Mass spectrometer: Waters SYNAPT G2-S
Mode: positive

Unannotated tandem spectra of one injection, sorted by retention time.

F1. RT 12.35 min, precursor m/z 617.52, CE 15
strong (>30%): 575.11 576.11 617.52
medium (5-30%): 142.09 167.98 186.58 291.24 523.37 574.15
weak (<5%): 347.78 366.18 401.22 405.03 419.12

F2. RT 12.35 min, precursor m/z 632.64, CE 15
strong (>30%): 264.27
medium (5-30%): 265.28 282.28 632.64
weak (<5%): 252.27 282.28 614.63

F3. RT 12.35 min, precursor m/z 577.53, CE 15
strong (>30%): 577.53
medium (5-30%): 265.26
weak (<5%): 55.06 67.06 77.04 81.07 82.08 91.06 93.07 95.09 109.10 121.10 135.12 146.89 149.14 149.36 153.07 168.43 173.04 177.12 216.27 226.11 234.67 239.24 264.06 265.26 341.30 341.32 353.22 381.22 413.61 478.69 480.22 482.07 575.13 577.32

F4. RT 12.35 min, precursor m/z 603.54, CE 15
strong (>30%): 603.54
medium (5-30%): 93.07 95.09 127.12 192.04 224.48 245.23 264.07 341.10 603.47
weak (<5%): 67.05 68.06 81.07 83.09 84.04 85.10 107.09 121.11 123.04 126.37 133.10 164.05 233.22 246.06 247.08 248.05 253.28 266.26 298.83 300.09 323.09 341.28 342.10 342.11 420.10 470.14

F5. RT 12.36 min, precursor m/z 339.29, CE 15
strong (>30%): 247.68
medium (5-30%): 121.10 158.07 161.14 248.94 264.06 339.30
weak (<5%): 313.15

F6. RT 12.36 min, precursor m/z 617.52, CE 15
strong (>30%): 575.11 617.52
medium (5-30%): 249.76 251.53 264.27 343.08 419.11 481.07 523.36 576.12 576.13
weak (<5%): 135.12 339.34

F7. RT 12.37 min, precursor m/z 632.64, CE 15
strong (>30%): 264.27
medium (5-30%): 252.27 265.28 282.29 614.63 615.64 632.64
weak (<5%): 282.28

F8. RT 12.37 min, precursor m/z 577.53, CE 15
strong (>30%): 577.53
medium (5-30%): 94.99 121.10 135.12 265.26 299.84 498.08 545.81
weak (<5%): 67.06 81.07 84.09 84.09 93.82 95.09 107.09 111.05 149.13 188.10 232.09 266.26 295.51 310.99 322.23 341.10 363.10 365.13 436.12 464.79 498.88 505.77 506.14 506.64 536.87 549.92 577.46 577.56

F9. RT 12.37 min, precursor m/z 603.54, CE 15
strong (>30%): 603.55
medium (5-30%): 192.05 247.24 264.07 341.09 341.10
weak (<5%): 67.05 73.14 93.07 95.09 97.10 109.11 111.37 149.14 164.15 165.17 166.09 193.05 194.83 203.03 210.05 219.14 243.12 264.27 265.25 274.92 313.28 323.09 325.08 342.79 343.10 385.39 459.86 489.73 521.13 603.33

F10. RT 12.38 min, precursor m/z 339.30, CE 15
strong (>30%): 83.25 339.29
medium (5-30%): 69.48 79.06 81.07 83.09 91.06 95.09 95.23 105.71 107.09 111.04 121.10 123.12 158.99 160.00 179.79 183.08 185.30 192.05 209.13 215.06 224.01 225.11 231.12 232.14 241.20 242.17 251.15 253.12 281.12 325.16 331.59 339.24

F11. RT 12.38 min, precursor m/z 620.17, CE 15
strong (>30%): 575.11 576.11
medium (5-30%): 151.05 261.13 262.13 262.14 307.06 339.29 341.30 343.08 392.35 405.03 419.10 523.36 523.37 524.37 539.37 547.83 576.13 597.10 603.04 620.17
weak (<5%): 576.78 582.99 591.85 620.24

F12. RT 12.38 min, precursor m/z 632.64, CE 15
strong (>30%): 264.27
medium (5-30%): 265.28 282.28 632.64
weak (<5%): 252.28 283.29 614.63

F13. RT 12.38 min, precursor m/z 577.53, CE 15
strong (>30%): 577.53
medium (5-30%): 265.25
weak (<5%): 79.05 94.08 95.09 97.07 109.10 121.07 135.12 149.14 150.14 165.17 166.17 177.17 221.23 232.03 239.24 247.24 247.25 248.03 264.07 312.00 314.28 323.30 324.23 352.64 367.08 419.13 421.10 447.51 458.81 471.18 482.07 548.26 552.25 563.35

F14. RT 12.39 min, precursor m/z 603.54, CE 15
strong (>30%): 603.54
medium (5-30%): 81.07 99.12 192.05 264.07 341.10
weak (<5%): 59.05 69.61 95.05 95.09 97.10 107.09 114.04 123.36 135.08 157.10 165.10 203.18 221.13 223.06 247.24 253.27 264.06 264.07 265.07 265.25 321.28 342.10 343.10 350.98 377.20 439.21 551.34 589.96 603.34 603.40

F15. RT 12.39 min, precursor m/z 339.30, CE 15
strong (>30%): 55.29 55.54 83.97 95.09 107.09 121.10 124.08 124.97 160.09 179.18 242.10 339.29
medium (5-30%): 79.05 98.03 100.96 116.19 129.09 135.12 136.09 158.98 165.04 173.02 183.12 183.18 184.04 185.10 201.99 202.10 203.19 232.06 240.24 247.24 272.72 279.22 296.21 321.28

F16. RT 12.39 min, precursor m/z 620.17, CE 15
strong (>30%): 575.11 576.11
medium (5-30%): 84.09 99.12 113.06 117.07 121.76 175.05 251.05 261.13 261.14 261.85 262.13 262.14 271.16 296.17 324.38 326.08 334.59 372.77 429.36 454.34 499.09 517.07 523.35 523.37 524.36 534.96 553.15 575.86 590.21 620.17 620.22 620.37
weak (<5%): 443.34 464.05

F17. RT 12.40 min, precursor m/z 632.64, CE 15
strong (>30%): 264.27
medium (5-30%): 252.27 265.28 282.28 632.64
weak (<5%): 282.29

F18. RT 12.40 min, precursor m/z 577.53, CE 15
strong (>30%): 577.53
medium (5-30%): 493.74
weak (<5%): 81.07 109.10 121.06 129.07 146.09 169.53 174.21 192.05 215.82 230.10 247.25 264.87 265.25 266.26 276.91 278.59 287.12 296.11 311.99 313.28 314.28 341.09 347.84 349.13 362.31 402.76 465.71 469.08 482.35 499.77 511.27 512.85 517.14 577.49

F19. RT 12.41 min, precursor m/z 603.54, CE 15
strong (>30%): 603.54
medium (5-30%): 79.06 81.07 84.34 114.04 192.05 264.07 265.26 323.09 341.10 383.14 574.34
weak (<5%): 72.09 93.07 95.09 109.10 121.10 135.12 137.14 166.17 192.66 243.12 247.14 254.04 266.59 325.09 334.08 341.08 351.64 377.03 415.07 431.25 433.69 558.58 596.62 603.34

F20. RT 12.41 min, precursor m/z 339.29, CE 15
strong (>30%): 67.06 83.09 95.09 97.07 122.13 155.14 193.05 240.23 265.25 272.78 276.99 339.29
medium (5-30%): 63.17 79.06 81.07 95.05 97.28 109.10 121.09 135.12 147.36 148.76 149.13 153.07 167.09 172.99 184.87 185.91 194.11 223.15 228.17 240.06 302.14 339.08 339.34 339.47

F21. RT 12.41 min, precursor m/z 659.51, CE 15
strong (>30%): 227.20 227.21 439.20 659.50 659.51
medium (5-30%): 111.41 133.10 137.06 139.08 151.59 219.08 228.21 229.55 245.20 327.08 352.78 375.13 379.22 381.04 439.21 446.49 467.34 470.36 494.32 524.91 530.92 575.12 587.23 599.36 614.47 617.43 635.23 639.01 643.65 659.60 659.63

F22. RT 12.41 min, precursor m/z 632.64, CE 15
strong (>30%): 264.27
medium (5-30%): 252.27 265.28 282.28 614.63 632.64

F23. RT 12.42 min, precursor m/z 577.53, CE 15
strong (>30%): 577.53
medium (5-30%): 93.07 577.39
weak (<5%): 69.07 69.07 77.16 81.20 95.09 97.10 107.09 109.10 121.07 121.10 123.12 135.12 137.13 144.59 164.15 169.06 178.17 191.18 239.24 251.20 264.07 265.26 265.26 292.07 313.28 343.34 370.12 383.03 425.97 447.06 466.14 545.89 550.26

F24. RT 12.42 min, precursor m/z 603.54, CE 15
strong (>30%): 603.54
medium (5-30%): 81.07 93.07 149.14 192.04 192.05 247.25 264.07 341.10
weak (<5%): 67.06 95.05 109.10 110.11 121.10 135.12 139.01 161.13 163.15 164.15 191.19 192.05 222.06 243.12 243.13 296.24 297.22 297.77 323.08 342.11 367.94 369.39 441.76 503.38 594.47 603.32 603.57

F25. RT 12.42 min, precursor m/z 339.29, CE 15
strong (>30%): 121.11 165.07 172.03 177.97 178.08 238.07 240.06 240.24 255.18 289.37 293.19 301.14 339.29
medium (5-30%): 65.94 67.06 69.07 71.06 79.06 81.07 91.06 137.13 156.98 171.00 174.40 184.13 187.01 194.99 223.14 230.45 257.11 312.11 319.16

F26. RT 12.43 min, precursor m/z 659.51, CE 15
strong (>30%): 227.20 228.21 420.99 659.51
medium (5-30%): 57.07 89.06 135.09 136.99 148.09 191.10 197.10 226.09 227.38 229.21 245.19 261.26 289.26 292.31 313.82 328.01 342.31 391.27 439.20 439.21 510.43 514.22 538.38 542.83 592.50 607.41 619.12 641.44 641.58 642.44 659.50 659.54

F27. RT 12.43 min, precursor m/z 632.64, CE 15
strong (>30%): 264.27
medium (5-30%): 252.27 265.27 282.28 632.63 632.65

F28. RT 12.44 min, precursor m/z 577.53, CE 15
strong (>30%): 577.52
medium (5-30%): 135.12 321.23
weak (<5%): 67.06 83.09 93.07 95.09 108.09 121.10 137.14 157.12 192.06 227.27 248.25 265.26 266.25 283.27 285.54 330.44 336.16 341.10 370.69 375.19 411.47 447.84 455.43 482.07 498.05 512.26 513.01 533.15 533.45 533.67 542.53 569.21 577.36

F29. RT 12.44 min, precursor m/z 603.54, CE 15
strong (>30%): 603.54
medium (5-30%): 95.09 135.12 143.77 192.05 264.07 323.09 341.10
weak (<5%): 67.06 81.07 93.07 96.09 107.09 109.10 121.08 121.11 143.09 149.14 192.91 209.11 216.10 239.17 245.12 265.25 273.05 288.25 295.33 313.17 339.29 341.35 425.15 461.89 489.82 557.00 560.98 603.51

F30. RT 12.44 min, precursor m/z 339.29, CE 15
strong (>30%): 98.11 107.09 124.63 308.98 339.29
medium (5-30%): 69.07 69.20 81.07 81.20 85.42 97.62 98.83 122.10 124.08 135.12 146.06 156.98 162.09 163.89 165.03 167.09 171.11 185.10 186.14 190.09 203.09 209.12 226.05 247.24 253.11 265.25 320.32 336.18 339.12 339.27 339.61

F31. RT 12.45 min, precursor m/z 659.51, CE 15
strong (>30%): 227.20 659.51
medium (5-30%): 71.09 92.06 147.12 169.09 184.08 199.09 219.05 227.27 228.20 238.26 250.08 264.27 265.17 273.06 275.08 278.29 279.59 291.19 293.31 327.09 329.20 381.25 439.22 490.82 495.27 570.54 577.24 589.37 607.40 607.41 659.38 659.47 659.50 659.53

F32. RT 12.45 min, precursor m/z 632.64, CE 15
strong (>30%): 264.27
medium (5-30%): 57.02 252.27 265.28 282.28 632.64

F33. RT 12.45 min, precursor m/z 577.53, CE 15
strong (>30%): 577.53
weak (<5%): 67.06 79.06 81.07 83.09 93.07 95.09 96.09 109.10 122.11 123.12 135.12 149.14 150.13 153.07 170.88 213.11 239.24 265.25 289.42 293.23 308.10 314.27 323.09 324.27 330.47 333.42 385.20 534.26 539.08 540.78 548.99 560.38 560.49 577.20 577.37

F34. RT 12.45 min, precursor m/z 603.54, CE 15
strong (>30%): 603.54
medium (5-30%): 107.09 192.04 264.07 341.10
weak (<5%): 67.05 81.07 91.06 95.05 97.10 98.99 112.08 122.10 131.07 135.12 167.11 187.11 222.05 249.20 252.27 263.24 264.07 265.07 271.57 272.96 313.28 323.09 326.31 339.29 341.11 343.10 347.31 492.63 550.68 565.27 603.50

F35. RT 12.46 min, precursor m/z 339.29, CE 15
strong (>30%): 79.06 81.07 95.09 142.05 153.01 210.06 264.07 339.30
medium (5-30%): 77.04 83.09 83.77 98.00 102.96 107.09 120.08 128.98 142.08 143.09 165.06 168.87 179.03 192.05 212.18 217.06 226.04 241.88 256.21 257.16 264.06 323.08 339.23

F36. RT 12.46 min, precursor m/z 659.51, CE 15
strong (>30%): 227.20 495.28 659.50
medium (5-30%): 89.12 149.13 176.90 199.18 221.10 227.44 228.21 232.91 240.88 247.21 264.27 287.24 291.20 292.24 312.93 325.20 337.08 371.17 387.15 388.19 425.97 439.21 452.18 469.78 479.69 543.33 607.41 615.80 641.52 649.69 651.29 659.54 659.58

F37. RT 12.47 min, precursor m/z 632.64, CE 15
strong (>30%): 264.27
medium (5-30%): 252.27 265.27 282.28 614.64 632.64

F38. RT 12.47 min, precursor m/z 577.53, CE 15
strong (>30%): 577.53
medium (5-30%): 109.10 560.25
weak (<5%): 50.50 67.05 79.06 83.09 92.98 95.09 120.87 121.10 122.11 123.12 163.15 169.26 187.10 231.13 237.05 247.25 256.19 269.71 313.75 341.09 346.64 353.80 398.34 418.93 421.49 421.72 438.23 443.16 449.90 480.34 530.05 539.29 577.34

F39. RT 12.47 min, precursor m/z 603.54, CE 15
strong (>30%): 341.10 603.54
medium (5-30%): 83.09 91.05 93.79 192.04 247.25 264.07
weak (<5%): 67.06 69.07 81.07 107.09 119.09 127.15 129.13 136.12 149.14 157.08 175.05 183.12 190.17 204.03 218.20 252.27 253.28 265.19 280.27 313.28 327.26 346.21 376.83 451.66 468.66 586.03 603.52 603.57

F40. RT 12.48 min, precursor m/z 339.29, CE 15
strong (>30%): 77.04 81.07 93.07 96.08 107.09 144.00 149.14 160.99 162.09 163.15 168.87 178.17 179.24 181.16 186.95 201.02 220.26 230.15 253.12 255.18 257.61 267.05 274.02 292.85 302.09 339.11 339.29
medium (5-30%): 95.09 102.06 109.10 124.99 156.98 219.11 241.06
